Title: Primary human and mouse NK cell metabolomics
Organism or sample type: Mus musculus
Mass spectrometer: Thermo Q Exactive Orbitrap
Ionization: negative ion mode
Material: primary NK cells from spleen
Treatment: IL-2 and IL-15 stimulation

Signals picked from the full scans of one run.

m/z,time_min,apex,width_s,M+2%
99.009,24.27,3.0e4,53,-
391.197,24.27,1.3e4,15,-
264.161,24.27,1.2e4,84,-
271.156,24.27,1.1e4,39,-
199.007,24.27,1.0e4,15,-
240.000,24.27,1.0e4,15,-
270.252,24.31,1.7e4,20,-
180.102,24.31,1.6e4,99,-
285.171,24.31,1.6e4,51,-
317.125,24.31,1.4e4,66,-
396.170,24.31,1.1e4,29,-
281.151,24.31,9.4e3,32,-
197.958,24.35,2.0e4,109,-
167.071,24.35,1.8e4,34,-
311.161,24.35,1.4e4,17,-
338.896,24.35,1.3e4,34,-
326.188,24.39,3.4e4,99,-
285.271,24.39,3.1e4,58,-
99.002,24.39,3.0e4,58,-
279.233,24.39,2.3e4,83,-
179.071,24.39,1.6e4,17,-
299.259,24.39,1.6e4,133,-
209.093,24.39,1.5e4,72,-
315.254,24.39,1.4e4,60,-
200.092,24.39,1.3e4,27,-
273.171,24.39,1.3e4,27,-
311.296,24.43,3.0e4,56,-
153.091,24.43,2.1e4,61,-
128.071,24.43,1.7e4,36,-
132.938,24.43,1.7e4,94,-
255.219,24.47,2.1e4,34,-
307.167,24.47,2.0e4,135,-
138.943,24.47,1.9e4,54,-
134.972,24.47,1.5e4,92,-
242.103,24.47,1.2e4,36,-
313.166,24.51,2.8e4,75,-
166.061,24.51,2.3e4,22,-
367.358,24.51,1.8e4,24,-
371.161,24.51,1.2e4,17,-
116.042,24.51,1.0e4,19,-
94.983,24.55,3.1e4,65,-
627.143,24.55,2.6e4,51,-
283.119,24.55,1.9e4,70,-
426.968,24.55,1.7e4,27,-
563.131,24.59,2.5e4,68,-
242.221,24.59,2.0e4,176,-
215.165,24.59,1.9e4,128,-
307.140,24.59,1.4e4,27,-
303.181,24.59,1.4e4,22,-
396.133,24.59,1.3e4,39,-
186.157,24.59,1.1e4,12,-
214.189,24.59,9.9e3,29,-
138.940,24.63,2.4e4,111,-
138.987,24.63,1.6e4,101,-
122.025,24.63,1.4e4,89,-
71.013,24.63,1.2e4,19,-
389.182,24.63,1.2e4,27,-
261.001,24.63,1.1e4,17,-
435.106,24.67,2.4e4,53,-
414.876,24.67,2.2e4,126,-
273.098,24.67,2.1e4,46,-
358.881,24.67,1.8e4,27,-
242.176,24.67,1.7e4,48,-
247.155,24.67,1.7e4,55,-
289.166,24.67,1.6e4,27,-
313.239,24.67,1.6e4,39,-
294.135,24.67,1.6e4,70,-
137.024,24.67,1.5e4,27,-
187.006,24.67,1.4e4,48,-
114.055,24.67,1.4e4,12,-
112.040,24.67,1.1e4,53,-
271.228,24.71,2.2e4,118,-
613.535,24.71,1.9e4,14,-
197.020,24.71,1.7e4,73,-
343.213,24.71,1.6e4,38,-
175.097,24.71,1.6e4,17,-
415.234,24.71,1.3e4,29,-
492.872,24.71,1.3e4,24,-
146.053,24.71,1.1e4,36,-
271.156,24.71,1.0e4,14,-
125.096,24.75,2.0e4,92,-
264.161,24.75,1.8e4,178,-
339.172,24.75,1.3e4,22,-
198.077,24.75,1.3e4,17,-
172.097,24.75,1.2e4,29,-
275.114,24.79,1.9e4,29,-
91.077,24.79,1.6e4,36,-
239.060,24.79,1.6e4,17,-
94.955,24.79,1.4e4,152,-
244.127,24.79,1.3e4,89,-
94.983,24.83,3.0e4,24,-
470.009,24.83,2.0e4,116,-
102.055,24.83,2.0e4,126,-
277.932,24.83,1.9e4,68,-
605.024,24.83,1.7e4,70,-
179.979,24.83,1.6e4,36,-
162.077,24.83,1.2e4,29,-
194.118,24.83,1.1e4,10,-
288.058,24.87,2.2e4,145,-
402.193,24.87,1.7e4,24,-
490.875,24.87,1.5e4,17,-
139.039,24.87,1.3e4,31,-
161.045,24.87,9.9e3,22,-
258.921,24.91,3.3e4,113,-
101.056,24.91,3.2e4,17,-
253.145,24.91,2.0e4,220,-
442.220,24.91,1.5e4,24,-
247.965,24.91,1.3e4,50,-
147.011,24.91,1.3e4,24,-
337.907,24.95,3.2e4,50,-
336.327,24.95,1.8e4,56,-
341.197,24.95,1.8e4,12,-
396.170,24.95,1.6e4,29,-
179.071,24.95,1.4e4,10,-
88.003,24.95,1.3e4,36,-
273.171,24.99,1.5e4,24,-
101.032,24.99,1.5e4,210,-
339.904,25.03,1.7e4,19,-
186.085,25.03,1.6e4,24,-
331.140,25.03,1.5e4,14,-
234.158,25.03,1.1e4,19,-
283.155,25.07,2.0e4,118,-
503.207,25.07,1.8e4,125,-
242.103,25.07,1.6e4,53,-
431.229,25.07,1.3e4,48,-
309.172,25.07,1.3e4,31,-
98.979,25.07,1.1e4,87,-
307.140,25.07,9.8e3,17,-
319.176,25.11,1.4e4,29,-
502.223,25.11,1.3e4,17,-
289.166,25.11,1.2e4,22,-
242.176,25.11,1.2e4,12,-
454.175,25.11,9.1e3,14,-
244.119,25.15,2.1e4,26,-
260.123,25.15,1.8e4,178,-
366.035,25.15,1.8e4,41,-
137.027,25.15,1.8e4,96,-
266.152,25.15,1.7e4,116,-
403.197,25.15,1.6e4,17,-
312.146,25.15,1.2e4,53,-
128.071,25.15,1.2e4,53,-
343.176,25.19,1.9e4,67,-
258.114,25.19,1.2e4,14,-
184.952,25.23,2.6e4,60,-
247.119,25.23,1.8e4,101,-
223.109,25.23,1.7e4,87,-
299.114,25.23,1.6e4,94,-
153.091,25.23,1.6e4,38,-
261.001,25.23,1.3e4,46,-
433.245,25.23,1.0e4,17,-
155.001,25.27,2.7e4,131,-
249.150,25.27,1.6e4,46,-
167.071,25.27,1.5e4,27,-
219.066,25.27,1.5e4,19,-
74.024,25.27,1.3e4,14,-
167.053,25.31,2.4e4,70,-
154.050,25.31,1.9e4,149,-
269.140,25.31,1.8e4,193,-
255.074,25.31,1.6e4,31,-
312.994,25.31,1.3e4,22,-
263.150,25.31,1.1e4,24,-
166.046,25.35,2.8e4,118,-
238.128,25.35,2.4e4,176,-
123.901,25.39,2.6e4,111,-
196.098,25.39,2.1e4,51,-
112.022,25.39,1.8e4,96,-
303.145,25.39,1.7e4,96,-
188.071,25.39,1.6e4,36,-
287.114,25.39,1.5e4,96,-
189.076,25.39,1.5e4,43,-
281.151,25.39,1.5e4,17,-
138.055,25.39,1.1e4,19,-
199.007,25.39,1.1e4,24,-
182.898,25.43,1.8e4,22,-
336.327,25.43,1.6e4,29,-
193.050,25.43,1.5e4,19,-
410.043,25.43,1.5e4,149,-
504.191,25.43,1.1e4,22,-
197.020,25.47,1.7e4,96,-
211.061,25.47,1.4e4,46,-
117.928,25.47,1.2e4,15,-
158.053,25.47,1.1e4,75,-
182.975,25.51,2.9e4,27,-
287.150,25.51,1.9e4,207,-
101.065,25.51,1.4e4,24,-
351.145,25.51,1.3e4,36,-
205.160,25.51,1.1e4,36,-
219.087,25.51,8.7e3,12,-
194.118,25.55,1.2e4,17,-
198.077,25.59,1.7e4,77,-
153.055,25.59,1.6e4,92,-
312.161,25.59,1.2e4,34,-
255.088,25.59,1.2e4,22,-
270.100,25.59,1.0e4,46,-
289.166,25.59,1.0e4,17,-
248.080,25.59,1.0e4,34,-
273.098,25.63,1.9e4,135,-
389.219,25.63,1.6e4,87,-
402.192,25.63,1.6e4,144,-
415.234,25.63,1.5e4,72,-
